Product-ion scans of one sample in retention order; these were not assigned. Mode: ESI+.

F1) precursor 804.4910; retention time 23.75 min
moz = { 105.0687, 106.0723, 120.0629, 121.0631, 122.0703, 133.0845, 147.0749, 266.1575, 268.1424, 309.1900, 313.1855, 315.1852, 320.1512, 353.2201, 354.2285, 357.2125, 373.2251, 374.2066, 375.2089, 415.2953, 418.2484, 421.2177, 442.8876, 461.2306, 540.2964, 559.2969, 567.3222, 637.3743, 683.3959, 684.3918, 743.4261, 745.4618, 787.4605, 788.4634, 789.4672, 804.4935 };
i = { 54, 13, 2, 5, 2, 6, 6, 2, 3, 4, 3, 3, 3, 4, 2, 2, 3, 4, 3, 5, 2, 2, 2, 2, 2, 2, 2, 2, 4, 4, 2, 2, 38, 42, 20, 100 };

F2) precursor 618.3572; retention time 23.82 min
moz = { 109.0370, 109.1087, 251.1183, 252.1398, 276.2141, 278.2096, 279.1006, 280.0805, 283.1966, 303.2499, 307.1848, 310.1056, 321.0988, 329.2742, 335.0795, 341.1156, 358.1853, 375.1943, 411.3465, 423.2736, 426.2943, 427.2824, 455.2902, 461.3979, 464.1465, 482.3149, 567.3837, 580.2158, 580.3540, 588.4113, 602.4756, 603.4182, 605.3919, 615.3503, 616.3775, 618.3515 };
i = { 2, 3, 2, 2, 2, 2, 2, 2, 2, 2, 2, 2, 2, 2, 2, 2, 2, 3, 3, 2, 2, 2, 5, 2, 3, 2, 2, 3, 2, 2, 2, 6, 2, 2, 2, 100 };

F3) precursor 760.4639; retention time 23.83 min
moz = { 105.0688, 106.0704, 121.0632, 122.0608, 131.0888, 133.0893, 147.0815, 283.1666, 309.1862, 313.1805, 327.1586, 330.1801, 353.2154, 355.2162, 373.2094, 374.2206, 397.2337, 405.1537, 417.2318, 419.2245, 503.0887, 505.1127, 535.3221, 617.3773, 618.3526, 638.3676, 639.3718, 640.3809, 655.3869, 743.4362, 743.7255, 744.4287, 745.4379, 758.2536, 758.4863, 760.4617 };
i = { 28, 6, 5, 1, 1, 2, 2, 2, 3, 1, 1, 2, 1, 1, 7, 2, 2, 1, 2, 1, 1, 1, 1, 1, 1, 1, 10, 4, 1, 37, 1, 21, 4, 1, 2, 100 };

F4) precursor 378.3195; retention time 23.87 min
moz = { 95.0103, 105.0673, 106.0610, 117.0655, 121.0686, 145.1226, 146.1407, 172.0258, 251.0541, 253.1957, 266.2073, 271.2017, 290.2049, 295.0500, 296.2195, 298.2628, 301.1212, 305.1857, 309.2041, 320.1532, 321.6915, 322.0968, 325.2716, 331.0240, 334.2723, 337.0706, 339.1888, 344.2526, 345.2060, 348.1253, 350.1680, 351.1942, 361.2985, 363.2927, 376.2073, 376.3896 };
i = { 9, 6, 5, 6, 6, 100, 10, 5, 10, 8, 6, 7, 8, 6, 6, 8, 6, 6, 8, 13, 7, 7, 7, 7, 6, 5, 6, 11, 7, 15, 7, 7, 20, 5, 20, 5 };

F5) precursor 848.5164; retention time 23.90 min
moz = { 105.0685, 106.0783, 121.0619, 123.0639, 133.0791, 149.1154, 251.1355, 299.2667, 300.2517, 313.1813, 330.1858, 353.2398, 361.0661, 373.2156, 374.2259, 417.2455, 418.2425, 503.3005, 603.3096, 676.2039, 727.4201, 728.4343, 729.4365, 808.3582, 831.4882, 832.4916, 833.4961, 833.7686, 834.4977, 848.5110 };
i = { 100, 13, 3, 2, 3, 2, 2, 3, 6, 3, 5, 4, 2, 6, 10, 4, 4, 2, 4, 3, 5, 14, 3, 2, 10, 46, 26, 3, 3, 51 };

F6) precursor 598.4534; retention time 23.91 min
moz = { 95.0532, 99.0752, 101.0819, 105.0718, 115.0753, 157.1212, 270.0571, 288.1134, 293.1978, 309.2212, 313.2739, 331.2439, 341.3055, 349.2599, 357.2593, 359.3140, 367.2808, 369.2686, 425.3090, 465.3125, 483.2369, 496.3617, 499.2692, 515.3177, 516.3344, 551.3160, 552.3369, 561.3724, 563.2534, 579.3139, 581.1884, 581.4234, 582.4291, 583.4507, 596.3510, 598.4462 };
i = { 5, 13, 7, 6, 11, 16, 5, 5, 5, 10, 4, 11, 8, 4, 6, 16, 8, 4, 5, 7, 4, 4, 4, 37, 7, 6, 4, 4, 5, 5, 5, 54, 26, 5, 14, 100 };

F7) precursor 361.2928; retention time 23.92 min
moz = { 88.0022, 105.0330, 117.8594, 118.0591, 159.1168, 176.0285, 246.9659, 254.1052, 263.2064, 268.0643, 273.0984, 286.1633, 292.9366, 296.2225, 299.1181, 299.2953, 307.2711, 313.7868, 316.0307, 319.0430, 319.1327, 319.2294, 325.2874, 327.3102, 341.8647, 357.9531, 358.3264, 359.0332, 359.1740, 359.3360 };
i = { 3, 100, 4, 16, 10, 15, 3, 3, 11, 13, 7, 12, 9, 44, 16, 13, 6, 3, 16, 15, 10, 17, 16, 18, 9, 5, 5, 6, 26, 12 };

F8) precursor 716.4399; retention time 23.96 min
moz = { 101.0577, 103.0520, 105.0706, 109.0922, 119.0792, 121.0595, 123.1201, 131.0823, 133.0816, 147.0819, 309.1963, 313.1765, 327.1832, 373.2220, 374.2192, 383.2922, 384.2856, 401.2883, 402.2807, 416.2433, 417.2417, 418.2345, 491.2761, 517.3445, 549.3264, 577.5067, 595.3481, 596.3426, 655.3788, 699.4064, 700.4193, 701.4199, 713.4716, 714.4643, 714.6637, 716.4393 };
i = { 9, 3, 50, 3, 3, 2, 2, 3, 5, 3, 3, 5, 2, 16, 4, 4, 3, 32, 12, 2, 4, 2, 4, 3, 3, 2, 19, 7, 4, 82, 33, 7, 3, 2, 2, 100 };

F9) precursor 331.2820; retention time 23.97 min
moz = { 95.0817, 96.0839, 122.0926, 125.1429, 178.0424, 219.8815, 256.0307, 259.9114, 266.2612, 269.2368, 286.0079, 295.2167, 295.3471, 298.1861, 303.1013, 313.2679, 314.2707, 315.2114, 324.0620, 329.1904, 329.2870 };
i = { 49, 24, 31, 19, 3, 10, 11, 8, 21, 26, 12, 42, 12, 29, 22, 100, 37, 23, 5, 37, 29 };

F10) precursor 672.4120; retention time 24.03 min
moz = { 95.0796, 103.0519, 105.0687, 106.0716, 121.0637, 128.0618, 133.0830, 147.0900, 148.0773, 269.1460, 309.2055, 311.1674, 313.1828, 327.2876, 328.2906, 345.3015, 346.3016, 353.2249, 359.2055, 373.2189, 374.2192, 417.2314, 418.2416, 445.2581, 447.2629, 507.3026, 508.2928, 533.3073, 551.3252, 552.3226, 553.3210, 655.3812, 656.3868, 657.3870, 658.3845, 672.4103 };
i = { 3, 5, 82, 15, 5, 3, 4, 3, 3, 3, 4, 3, 7, 26, 13, 7, 11, 3, 4, 25, 6, 6, 4, 3, 9, 7, 3, 3, 46, 19, 8, 100, 49, 16, 3, 71 };

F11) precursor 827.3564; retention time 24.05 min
moz = { 96.0341, 162.0122, 337.2341, 347.0911, 355.0503, 355.1427, 395.2806, 401.0868, 409.1938, 415.2123, 427.9728, 439.2768, 458.2722, 477.3911, 501.3912, 515.3080, 529.3513, 550.0988, 566.1890, 567.0711, 581.2429, 675.4485, 679.1774, 691.0676, 691.3867, 691.6035, 692.3867, 692.6656, 693.3902, 693.5866, 694.3826, 711.4619, 713.3378, 722.3710, 727.1620, 749.2885 };
i = { 3, 3, 3, 9, 3, 4, 3, 3, 3, 3, 3, 3, 4, 3, 3, 3, 7, 3, 3, 3, 3, 3, 3, 6, 84, 4, 100, 7, 36, 4, 4, 4, 3, 3, 3, 3 };

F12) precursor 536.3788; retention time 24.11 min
moz = { 98.9886, 104.1060, 109.0954, 129.0521, 135.0795, 184.0780, 260.2087, 267.1661, 278.2193, 298.1371, 307.1380, 309.2126, 313.2209, 321.0855, 336.1088, 343.2258, 387.3030, 389.1824, 393.2937, 423.3234, 431.3067, 433.0258, 433.2310, 436.1018, 450.3151, 457.3407, 459.3057, 464.2689, 473.2840, 487.2804, 490.1124, 501.2726, 519.3567, 533.4432, 534.2793, 534.4423 };
i = { 54, 43, 100, 49, 45, 54, 39, 48, 53, 40, 49, 40, 54, 41, 57, 42, 40, 40, 50, 40, 57, 46, 48, 45, 53, 78, 50, 43, 67, 48, 46, 42, 74, 44, 61, 64 };

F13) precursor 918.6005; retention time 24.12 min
moz = { 130.0547, 142.9677, 161.0897, 313.2554, 315.1606, 357.2745, 370.9682, 377.9114, 379.1855, 405.3103, 431.3242, 436.1836, 437.2030, 445.2562, 482.2851, 493.3015, 499.2473, 515.3460, 521.2515, 533.3842, 565.3057, 576.7401, 659.3452, 661.3527, 668.1682, 689.4660, 691.3942, 691.6386, 701.0817, 751.7924, 784.2885, 787.4070, 832.5082, 875.3740, 886.3435, 903.5435 };
i = { 56, 38, 36, 50, 36, 39, 31, 35, 29, 39, 34, 29, 45, 37, 32, 30, 32, 32, 49, 43, 83, 38, 37, 34, 37, 35, 100, 37, 32, 43, 35, 30, 32, 35, 47, 45 };

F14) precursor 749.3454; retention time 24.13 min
moz = { 106.9902, 111.1104, 113.0553, 133.0998, 295.0378, 309.1991, 315.2702, 324.7074, 372.9711, 405.2510, 409.2794, 430.2639, 449.3340, 459.3141, 461.3110, 462.7368, 477.3095, 478.3354, 482.4675, 483.3241, 494.2513, 517.4825, 521.1876, 529.3348, 530.3370, 541.3644, 599.3681, 612.8227, 691.3896, 692.3995, 730.2422, 734.5607, 735.4842, 736.4833, 746.4783, 747.4857 };
i = { 7, 6, 6, 6, 6, 10, 10, 12, 7, 6, 9, 6, 6, 9, 6, 6, 33, 11, 7, 8, 6, 6, 8, 25, 14, 6, 8, 6, 100, 36, 6, 6, 12, 8, 11, 14 };

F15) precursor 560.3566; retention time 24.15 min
moz = { 95.0785, 96.0826, 97.0201, 105.0290, 109.1157, 111.1134, 131.0821, 135.0891, 142.1158, 199.0724, 270.1456, 285.2923, 301.1065, 323.0930, 353.2484, 358.2643, 360.1333, 363.2623, 363.3928, 381.2802, 381.4070, 382.2771, 382.3729, 383.2762, 427.1041, 448.2228, 449.2901, 458.3686, 460.2565, 473.3373, 507.0851, 522.2402, 523.6614, 526.1171, 557.3606, 558.3799 };
i = { 40, 24, 36, 96, 26, 43, 24, 23, 25, 30, 23, 25, 25, 24, 32, 25, 28, 44, 26, 100, 23, 48, 30, 26, 35, 30, 23, 25, 26, 23, 25, 27, 28, 36, 39, 49 };

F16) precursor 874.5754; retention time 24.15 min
moz = { 95.0436, 160.9541, 271.1935, 280.2349, 299.2718, 309.1767, 334.0831, 335.1537, 335.2340, 350.2726, 371.1734, 377.2912, 417.1577, 423.2585, 436.2734, 445.3741, 477.4108, 497.3059, 504.8331, 535.1302, 549.0232, 565.2778, 598.2136, 605.7342, 606.2163, 607.3100, 667.2614, 668.3489, 685.1134, 691.6196, 725.4922, 739.1453, 763.3307, 859.5658, 859.8590, 860.5372 };
i = { 75, 77, 70, 64, 75, 82, 59, 59, 100, 61, 54, 52, 68, 100, 52, 75, 71, 52, 68, 62, 50, 86, 50, 55, 54, 70, 55, 86, 61, 62, 54, 52, 59, 71, 50, 77 };

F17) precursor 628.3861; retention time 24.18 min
moz = { 105.0721, 106.0730, 121.0633, 122.0638, 133.1006, 289.1639, 296.1649, 309.1926, 313.1837, 323.2460, 329.1082, 329.2118, 341.0888, 365.2477, 373.2195, 374.2169, 381.1332, 387.2653, 399.1524, 403.2332, 404.2362, 417.2450, 419.2553, 448.2938, 471.9332, 501.3600, 507.2964, 507.8880, 508.3029, 595.3409, 611.3546, 611.5338, 612.3602, 613.3779, 625.3710, 626.3720 };
i = { 100, 17, 16, 8, 14, 11, 8, 9, 12, 8, 7, 9, 7, 7, 10, 9, 7, 8, 7, 10, 12, 14, 8, 7, 8, 7, 95, 7, 22, 8, 90, 12, 27, 15, 11, 12 };

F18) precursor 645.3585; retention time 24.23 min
moz = { 97.0291, 103.0338, 105.0692, 133.9721, 270.0251, 284.1467, 295.2274, 321.1839, 321.7145, 370.2496, 373.1781, 375.1518, 380.3131, 398.2401, 399.2447, 400.2967, 400.3781, 411.3679, 421.2358, 422.2343, 427.3596, 448.3080, 452.4073, 466.0809, 475.2763, 511.2886, 512.2932, 528.3989, 567.3340, 605.4166, 629.3668, 631.4023, 642.3473, 642.4932, 643.3704, 643.5540 };
i = { 14, 15, 26, 13, 36, 13, 14, 15, 13, 13, 15, 13, 13, 14, 67, 14, 21, 13, 100, 15, 14, 18, 14, 13, 15, 17, 17, 18, 44, 13, 17, 13, 14, 14, 27, 18 };

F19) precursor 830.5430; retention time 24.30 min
moz = { 99.0328, 133.0800, 278.0382, 292.0104, 319.0597, 321.1475, 347.2199, 411.3479, 422.2453, 432.1953, 434.1723, 435.2862, 436.2787, 453.2697, 466.1378, 466.3304, 476.1436, 481.2381, 488.1464, 489.2690, 515.3223, 554.3182, 585.2638, 622.2775, 682.4500, 688.5141, 691.3805, 692.3903, 693.3801, 813.5524, 814.5272, 815.5078, 816.3221, 816.5131, 816.6970, 830.5319 };
i = { 13, 16, 14, 13, 13, 13, 14, 13, 14, 13, 14, 14, 13, 14, 14, 15, 13, 17, 15, 14, 38, 15, 14, 13, 13, 17, 40, 14, 13, 15, 62, 21, 14, 13, 14, 100 };

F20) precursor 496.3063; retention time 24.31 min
moz = { 91.0482, 98.9822, 101.0763, 105.0688, 130.0406, 133.0942, 134.0893, 144.0811, 183.0958, 248.1099, 271.1525, 272.1550, 277.0431, 283.1736, 294.2974, 295.1715, 298.1952, 311.1537, 312.2708, 313.2587, 314.2767, 317.1625, 344.2617, 366.9873, 373.2097, 375.2121, 376.2213, 381.2556, 397.2014, 413.1719, 447.2399, 477.3091, 479.2692, 481.3732, 482.3718, 493.3229 };
i = { 4, 3, 6, 100, 16, 3, 4, 3, 5, 4, 63, 7, 4, 4, 3, 3, 3, 3, 3, 5, 3, 4, 3, 3, 5, 33, 14, 3, 4, 4, 3, 4, 8, 8, 4, 4 };

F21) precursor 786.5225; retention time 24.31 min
moz = { 99.0445, 111.0415, 124.9382, 275.2231, 281.2349, 302.2065, 307.2061, 317.1872, 343.1233, 345.1702, 347.2378, 384.1959, 389.2148, 393.2068, 396.1470, 402.9258, 409.2800, 421.2356, 443.2670, 444.9987, 456.2677, 458.4241, 470.1273, 489.1151, 515.3153, 516.2938, 531.2173, 565.5344, 569.3890, 592.1340, 598.2249, 728.4044, 769.5096, 770.4971, 771.5197, 786.5226 };
i = { 6, 5, 4, 4, 4, 4, 5, 4, 5, 4, 4, 5, 4, 4, 4, 4, 4, 10, 5, 6, 5, 5, 4, 4, 16, 4, 5, 5, 4, 4, 4, 4, 28, 54, 5, 100 };

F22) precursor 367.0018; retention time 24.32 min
moz = { 96.0408, 102.0388, 104.0143, 105.0646, 107.0423, 177.7876, 209.1078, 266.1319, 272.1646, 274.0078, 286.1011, 289.2180, 295.1938, 305.2614, 309.1888, 316.1875, 317.2849, 320.1723, 322.1664, 323.2130, 324.2071, 324.3197, 325.2421, 326.3634, 330.2248, 331.0397, 331.3022, 333.2543, 337.8843, 341.7721, 348.1315, 348.2803, 349.2298, 350.2087, 365.1200, 365.2313 };
i = { 21, 19, 20, 37, 39, 19, 22, 27, 30, 14, 22, 19, 25, 18, 25, 24, 22, 18, 32, 54, 14, 52, 31, 20, 24, 15, 73, 30, 16, 11, 16, 16, 66, 23, 83, 100 };

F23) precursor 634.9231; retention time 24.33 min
moz = { 141.1113, 284.1247, 293.9840, 300.7147, 302.2721, 311.2331, 316.0764, 317.2334, 327.0856, 336.1407, 337.1663, 339.2278, 341.2053, 354.1218, 359.1859, 361.2711, 366.2140, 366.9960, 369.2333, 383.2670, 384.2923, 385.2117, 386.2186, 397.9481, 430.2445, 439.3095, 473.0815, 481.1872, 510.2878, 528.4238, 583.2005, 583.3876, 603.3888, 619.3807, 632.4389, 633.3425 };
i = { 5, 5, 5, 5, 5, 6, 6, 6, 5, 6, 6, 7, 5, 5, 5, 5, 8, 5, 7, 6, 5, 8, 5, 7, 7, 5, 5, 5, 6, 5, 5, 5, 5, 11, 6, 100 };

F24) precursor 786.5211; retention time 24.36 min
moz = { 99.0419, 109.0990, 117.0851, 125.0542, 133.0929, 227.2056, 239.0768, 287.1393, 300.0917, 310.2007, 337.1793, 343.0590, 349.1834, 350.0990, 359.2762, 365.2182, 399.3218, 411.2927, 416.9021, 439.2381, 465.4120, 466.0425, 481.2441, 497.3304, 515.3168, 629.2996, 673.1724, 688.3767, 692.5463, 709.3645, 719.3950, 769.4887, 770.4907, 770.7876, 771.4839, 786.5190 };
i = { 3, 2, 3, 3, 2, 3, 3, 6, 3, 3, 2, 3, 3, 3, 6, 2, 3, 3, 2, 3, 2, 2, 3, 3, 10, 4, 3, 3, 3, 3, 3, 29, 26, 3, 9, 100 };

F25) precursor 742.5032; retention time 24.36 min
moz = { 99.0498, 111.0351, 270.0297, 292.2027, 293.2274, 301.1690, 309.1731, 342.7998, 362.1332, 368.0008, 383.3019, 388.1831, 399.1765, 404.3321, 421.2145, 425.2621, 431.8296, 443.1695, 451.2760, 474.3021, 485.2061, 509.0177, 515.3077, 516.3307, 536.4191, 551.4956, 551.6480, 552.5051, 603.3039, 701.1922, 703.0368, 707.5235, 725.4677, 726.4575, 733.6865, 740.5011 };
i = { 10, 10, 13, 10, 9, 9, 15, 8, 9, 8, 9, 8, 9, 10, 16, 14, 10, 8, 9, 8, 8, 9, 29, 15, 10, 73, 13, 39, 9, 9, 9, 10, 100, 39, 9, 11 };

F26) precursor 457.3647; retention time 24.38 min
moz = { 95.0815, 107.0887, 121.0886, 133.0251, 137.1431, 240.1794, 259.1920, 267.1471, 269.1068, 288.0482, 289.2053, 299.2433, 321.0836, 322.2269, 323.0669, 323.1632, 324.2665, 326.1436, 329.0782, 339.3242, 342.3200, 343.2078, 368.1297, 368.2621, 378.0422, 392.9073, 397.3835, 398.3683, 402.2852, 403.3054, 415.1694, 437.3899, 438.3607, 439.3394, 455.3086, 457.3623 };
i = { 4, 5, 4, 4, 4, 4, 4, 3, 5, 4, 3, 3, 3, 4, 4, 4, 3, 5, 4, 11, 3, 4, 3, 3, 5, 3, 5, 4, 3, 3, 3, 8, 3, 7, 10, 100 };

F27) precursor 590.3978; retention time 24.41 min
moz = { 117.0899, 121.0616, 129.1049, 131.0651, 155.0985, 182.1246, 260.0868, 273.2020, 282.0784, 283.1872, 291.2382, 295.1820, 301.1471, 307.2131, 317.1742, 318.0936, 318.2238, 335.2556, 339.1759, 349.0659, 359.2543, 368.2285, 389.2037, 390.2169, 395.3549, 432.7977, 446.2720, 463.4068, 485.3205, 556.3521, 562.3156, 563.4752, 570.3734, 587.5989, 588.3246, 588.4366 };
i = { 38, 33, 25, 23, 23, 27, 26, 31, 23, 32, 100, 28, 28, 32, 36, 24, 28, 27, 29, 28, 24, 51, 75, 31, 33, 27, 29, 31, 26, 27, 24, 29, 36, 26, 28, 34 };

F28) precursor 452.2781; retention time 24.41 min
moz = { 91.0469, 95.0753, 105.0686, 109.0938, 115.0516, 121.0963, 125.1324, 127.0329, 243.1553, 283.1877, 288.1981, 297.2553, 301.0722, 312.2332, 316.0810, 330.1841, 331.2260, 335.1156, 337.1899, 352.2498, 364.1089, 374.1729, 378.3326, 386.2967, 389.1473, 390.2168, 391.2500, 397.3893, 407.0898, 416.3162, 419.1905, 434.2045, 435.2671, 449.2691, 450.2475, 452.2813 };
i = { 15, 16, 100, 8, 8, 6, 7, 8, 7, 9, 12, 7, 10, 8, 8, 7, 11, 7, 7, 8, 8, 6, 6, 7, 7, 7, 7, 9, 7, 7, 8, 7, 7, 7, 8, 15 };

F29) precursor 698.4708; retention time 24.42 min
moz = { 97.0631, 154.0820, 262.0951, 271.0428, 271.1158, 280.1870, 299.2561, 305.1578, 307.2214, 314.2549, 336.2231, 337.2605, 351.2849, 352.2736, 354.1951, 367.2213, 369.0660, 385.1399, 389.1972, 394.0755, 399.2184, 418.2220, 427.2223, 466.2514, 469.3411, 489.1481, 510.4384, 515.3183, 532.1147, 617.3605, 681.4398, 682.4334, 684.4988, 695.4220, 696.4483, 698.4620 };
i = { 4, 4, 4, 4, 5, 6, 7, 14, 7, 6, 6, 5, 7, 8, 6, 9, 4, 4, 14, 4, 9, 6, 4, 5, 4, 4, 4, 4, 4, 4, 64, 32, 7, 6, 4, 100 };

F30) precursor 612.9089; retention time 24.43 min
moz = { 97.0655, 101.0527, 107.0470, 121.0611, 131.1080, 141.0843, 254.2570, 270.0317, 277.0703, 287.0818, 290.1258, 291.2159, 320.1327, 335.2598, 336.0612, 337.1365, 366.1841, 371.3055, 396.1086, 404.1999, 415.3093, 416.3103, 417.2213, 421.9820, 430.2630, 437.3345, 441.3442, 455.4649, 457.7984, 510.7049, 525.4188, 567.3190, 597.2491, 602.5204, 610.4078, 610.5657 };
i = { 26, 30, 29, 43, 25, 27, 27, 53, 25, 25, 26, 78, 31, 53, 34, 26, 37, 30, 25, 32, 100, 30, 37, 27, 25, 39, 26, 30, 29, 26, 28, 46, 31, 27, 84, 34 };

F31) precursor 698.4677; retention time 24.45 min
moz = { 99.0448, 111.0471, 125.0614, 227.2003, 237.1305, 254.1523, 299.1617, 305.1435, 315.1935, 323.0816, 367.1302, 367.2187, 371.2237, 402.1429, 406.2426, 417.2679, 425.2693, 427.2681, 469.3046, 471.2927, 483.2928, 485.2454, 487.3175, 488.2166, 509.4604, 510.4306, 527.1481, 531.3338, 676.0821, 680.4102, 681.4435, 682.4382, 683.4417, 684.4333, 696.4402, 698.4708 };
i = { 10, 6, 5, 9, 5, 5, 5, 11, 7, 5, 7, 12, 5, 5, 4, 6, 6, 5, 5, 5, 6, 4, 5, 6, 7, 6, 5, 7, 5, 5, 73, 58, 9, 5, 10, 100 };

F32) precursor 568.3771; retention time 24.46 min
moz = { 91.0538, 105.0705, 107.0817, 121.0611, 133.0820, 149.0880, 267.0976, 280.2264, 289.0781, 291.2263, 299.2288, 331.1938, 335.2558, 339.2912, 340.3081, 342.7335, 355.0982, 357.1693, 360.2110, 361.2600, 368.1079, 378.1286, 383.1655, 395.1799, 399.1273, 430.3317, 438.9916, 454.2944, 463.2682, 490.2843, 502.2618, 517.3394, 526.2735, 552.3156, 565.3195, 566.3203 };
i = { 36, 70, 54, 45, 37, 42, 40, 35, 41, 46, 34, 36, 39, 93, 34, 41, 35, 51, 66, 46, 45, 45, 35, 38, 37, 36, 40, 36, 63, 56, 39, 37, 40, 34, 40, 100 };

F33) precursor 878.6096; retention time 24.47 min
moz = { 289.1478, 292.0468, 308.8989, 325.1729, 329.0447, 343.1788, 365.2332, 367.2041, 377.0686, 386.9607, 397.0769, 405.3200, 411.2885, 422.2245, 424.0962, 428.3631, 431.0702, 443.2632, 492.1561, 499.1978, 515.3048, 534.3173, 545.3172, 583.0663, 610.2427, 655.1710, 687.2537, 694.0138, 722.0226, 747.4875, 766.4082, 818.1870, 825.2911, 832.4997, 862.5831, 863.7946 };
i = { 77, 100, 63, 70, 55, 90, 68, 62, 53, 57, 67, 73, 53, 52, 55, 72, 58, 53, 68, 72, 53, 63, 58, 82, 58, 53, 50, 75, 53, 53, 53, 50, 57, 58, 57, 53 };

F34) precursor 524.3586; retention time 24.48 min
moz = { 105.0669, 107.0800, 109.0694, 113.0712, 121.0603, 122.0699, 133.8609, 146.0502, 164.9460, 261.0820, 267.0978, 272.0694, 294.2744, 302.2306, 315.1643, 328.1135, 341.2076, 347.1486, 358.0467, 379.1902, 386.1781, 394.3071, 406.9721, 413.3055, 437.3000, 463.3533, 478.3250, 481.3408, 489.1689, 490.2519, 504.1114, 504.3265, 504.4391, 505.3048, 522.3781, 524.3618 };
i = { 51, 43, 39, 40, 38, 46, 48, 39, 37, 38, 37, 38, 47, 46, 100, 36, 39, 41, 54, 46, 42, 69, 52, 47, 73, 42, 51, 66, 45, 47, 56, 52, 37, 60, 79, 100 };

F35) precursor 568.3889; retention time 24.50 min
moz = { 105.0709, 107.0428, 115.0695, 117.0994, 119.0461, 121.0644, 121.1335, 122.0683, 143.1021, 248.2054, 265.2660, 268.1046, 270.0259, 271.0421, 289.1894, 291.2261, 292.0555, 295.2149, 298.1231, 311.2859, 313.2672, 339.2856, 354.2132, 363.1746, 380.2726, 397.2499, 429.3104, 479.3553, 497.7870, 506.8231, 517.3118, 529.3115, 535.3054, 553.3483, 559.8658, 566.3684 };
i = { 54, 24, 24, 23, 23, 60, 25, 22, 26, 22, 22, 22, 22, 38, 22, 100, 33, 22, 27, 23, 24, 87, 26, 38, 23, 27, 33, 26, 26, 22, 26, 23, 23, 25, 23, 36 };

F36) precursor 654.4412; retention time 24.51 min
moz = { 105.0647, 107.0751, 119.0798, 131.0915, 247.1365, 305.1465, 313.2661, 315.7456, 322.0196, 328.1443, 331.1883, 335.1224, 338.0623, 339.6949, 343.2050, 361.1180, 381.2406, 398.3066, 423.3170, 463.3164, 487.3376, 506.2285, 515.3174, 516.3295, 517.3182, 537.4874, 538.4863, 556.2373, 592.0727, 593.3704, 637.4106, 638.4250, 639.4214, 651.3198, 652.4083, 654.4359 };
i = { 6, 5, 8, 5, 6, 7, 7, 6, 6, 5, 6, 7, 6, 7, 7, 6, 5, 6, 8, 5, 9, 5, 54, 14, 7, 18, 8, 5, 5, 6, 100, 28, 11, 6, 15, 75 };

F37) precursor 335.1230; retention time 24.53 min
moz = { 97.0318, 113.0216, 133.1108, 162.8997, 257.1292, 258.7898, 263.0774, 263.2018, 266.3351, 274.1110, 280.1309, 292.1028, 293.2097, 293.8509, 294.2338, 295.0124, 295.7587, 296.2078, 298.2177, 299.1509, 299.3203, 301.2166, 313.0945, 316.2771, 318.2127, 319.0925, 319.2244, 319.6973, 333.2286, 335.1238 };
i = { 15, 19, 21, 14, 5, 19, 12, 17, 9, 20, 8, 12, 28, 9, 11, 16, 8, 4, 15, 10, 3, 24, 15, 15, 15, 15, 14, 7, 20, 100 };

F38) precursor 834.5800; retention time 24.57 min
moz = { 131.0718, 133.0856, 289.0693, 299.1075, 315.2464, 331.2272, 331.7252, 358.1515, 359.0065, 367.2221, 368.9017, 383.2818, 403.2922, 409.1135, 417.2917, 421.3733, 422.3006, 446.2459, 472.2410, 516.3357, 523.3257, 525.2529, 531.2760, 553.2044, 564.3209, 573.4052, 608.3167, 610.3067, 612.3870, 615.3772, 623.3217, 703.4044, 738.1942, 818.5458, 819.7289, 834.5770 };
i = { 11, 12, 9, 11, 11, 12, 13, 10, 12, 14, 15, 10, 12, 11, 14, 9, 12, 10, 14, 9, 9, 9, 9, 11, 11, 12, 10, 12, 11, 24, 9, 10, 9, 39, 9, 100 };

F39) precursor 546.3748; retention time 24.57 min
moz = { 91.0471, 119.0828, 121.0622, 123.0370, 131.0703, 133.0949, 265.1729, 291.2309, 293.2358, 303.1798, 306.2313, 307.1962, 315.1775, 317.2458, 335.0871, 335.2475, 337.1218, 353.2072, 355.1476, 355.2653, 369.1723, 371.2175, 397.3584, 425.2845, 449.9509, 454.4345, 463.2846, 475.7905, 490.1320, 498.3085, 505.3165, 517.2986, 529.3348, 539.2529, 543.2966, 544.3329 };
i = { 23, 21, 28, 24, 19, 19, 20, 100, 27, 36, 25, 21, 36, 30, 25, 48, 20, 43, 19, 21, 19, 44, 19, 22, 24, 20, 19, 21, 19, 23, 23, 19, 21, 19, 66, 62 };

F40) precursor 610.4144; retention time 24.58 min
moz = { 133.0863, 227.1866, 262.1333, 272.2025, 285.2032, 287.1379, 301.0582, 308.1121, 328.1840, 333.1768, 334.0916, 355.7416, 381.2888, 382.3107, 383.1316, 383.3307, 383.9518, 391.2254, 393.3306, 400.3125, 411.2313, 415.3027, 443.2911, 460.3820, 464.1946, 477.1454, 477.2819, 568.4296, 573.3965, 593.3878, 593.5804, 594.3974, 595.3794, 607.3156, 607.4864, 608.3203 };
i = { 13, 8, 7, 11, 7, 13, 14, 7, 9, 8, 8, 9, 12, 14, 7, 7, 7, 8, 8, 8, 13, 11, 12, 7, 7, 9, 8, 13, 7, 100, 8, 42, 11, 11, 8, 15 };

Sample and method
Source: Bacteria (unidentified marine isolate)
Acquired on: micrOTOF-Q II
Sample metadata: insecticidal activity class: C; material: bacterial culture extract; method: C18 reverse phase, ESI positive, micrOTOF-Q II; medium: A1 liquid medium; extract: ethyl acetate
Project: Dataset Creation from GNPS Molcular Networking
